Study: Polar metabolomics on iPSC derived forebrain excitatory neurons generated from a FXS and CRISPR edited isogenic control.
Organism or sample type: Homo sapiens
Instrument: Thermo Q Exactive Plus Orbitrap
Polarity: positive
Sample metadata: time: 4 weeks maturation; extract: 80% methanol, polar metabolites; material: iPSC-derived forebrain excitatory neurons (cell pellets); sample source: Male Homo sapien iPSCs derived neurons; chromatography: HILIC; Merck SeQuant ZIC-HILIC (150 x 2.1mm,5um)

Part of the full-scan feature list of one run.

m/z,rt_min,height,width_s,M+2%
96.045,5.65,1.1e5,11,-
99.091,5.67,1.9e5,11,-
186.124,5.67,1.5e5,171,-
152.078,5.67,1.3e5,16,-
82.052,5.70,3.6e5,11,-
953.400,5.70,3.2e5,13,-
238.987,5.70,2.9e5,7,-
235.074,5.70,2.2e5,20,-
150.103,5.70,1.6e5,10,-
312.195,5.70,1.6e5,16,-
157.134,5.70,1.2e5,43,-
216.086,5.72,3.9e5,16,-
342.169,5.72,2.9e5,30,-
198.179,5.72,2.7e5,13,-
155.118,5.72,2.7e5,33,-
82.053,5.72,2.2e5,17,-
195.121,5.72,1.7e5,55,-
213.094,5.72,1.6e5,20,-
299.043,5.74,3.6e5,7,-
198.176,5.74,2.8e5,21,-
515.160,5.74,2.8e5,16,-
734.276,5.74,2.6e5,13,-
236.083,5.74,2.0e5,13,-
85.029,5.74,1.8e5,17,-
237.091,5.74,1.7e5,19,-
726.788,5.74,1.4e5,10,-
132.096,5.77,4.0e5,10,-
86.100,5.77,3.4e5,10,-
79.042,5.77,2.6e5,19,-
771.222,5.77,2.2e5,16,-
615.227,5.77,1.4e5,13,-
369.216,5.77,1.4e5,10,-
318.079,5.77,1.2e5,17,-
976.385,5.79,2.6e5,19,-
409.211,5.79,2.4e5,23,-
451.197,5.79,2.4e5,17,-
152.037,5.79,2.0e5,16,-
81.920,5.79,1.2e5,19,-
239.129,5.81,3.6e5,17,-
501.182,5.81,3.2e5,24,-
122.097,5.81,1.6e5,11,-
115.076,5.81,1.5e5,23,-
514.312,5.81,1.2e5,14,-
137.046,5.84,3.9e5,21,-
80.050,5.84,3.3e5,16,-
70.066,5.86,1.7e5,6,-
760.584,5.86,1.2e5,11,-
86.103,5.86,8.9e4,11,-
753.250,5.89,3.9e5,26,-
120.066,5.89,2.0e5,21,-
151.058,5.89,8.7e4,9,-
189.068,5.89,6.3e4,13,-
710.274,5.91,3.2e5,11,-
222.116,5.91,2.3e5,16,-
388.157,5.91,2.3e5,13,-
164.092,5.91,2.1e5,19,-
214.099,5.91,2.0e5,23,-
760.267,5.91,1.4e5,7,-
192.138,5.91,8.0e4,26,-
129.139,5.91,7.3e4,52,-
472.161,5.91,7.2e4,7,-
96.064,5.91,6.3e4,54,-
521.170,5.93,3.5e5,9,-
248.149,5.93,3.1e5,16,-
302.114,5.93,2.8e5,14,-
781.249,5.93,1.9e5,14,-
99.092,5.93,1.4e5,49,-
732.256,5.93,1.2e5,7,-
370.233,5.93,1.1e5,17,-
239.149,5.93,9.9e4,6,-
775.232,5.93,9.8e4,7,-
155.081,5.93,9.3e4,54,-
400.243,5.93,9.3e4,25,-
186.112,5.93,8.9e4,58,-
154.053,5.93,8.6e4,48,-
148.043,5.93,7.5e4,27,-
406.167,5.93,7.0e4,13,-
170.129,5.93,7.0e4,52,-
299.163,5.93,6.9e4,9,-
128.090,5.93,6.4e4,19,-
114.128,5.93,6.3e4,48,-
156.102,5.93,5.8e4,51,-
127.073,5.96,1.2e5,11,-
280.139,5.96,1.2e5,13,-
158.118,5.96,1.0e5,19,-
87.027,5.96,1.0e5,13,-
172.097,5.96,8.8e4,48,-
84.045,5.96,8.8e4,25,-
168.113,5.96,8.5e4,39,-
170.096,5.96,8.3e4,51,-
279.093,5.96,8.1e4,12,-
144.081,5.98,3.2e5,14,-
102.055,5.98,1.9e5,16,-
170.060,5.98,1.5e5,13,-
212.084,5.98,1.4e5,17,-
279.159,5.98,1.3e5,59,-
543.150,5.98,1.3e5,14,-
129.066,5.98,1.3e5,51,-
98.097,5.98,8.7e4,26,-
166.107,5.98,8.4e4,16,-
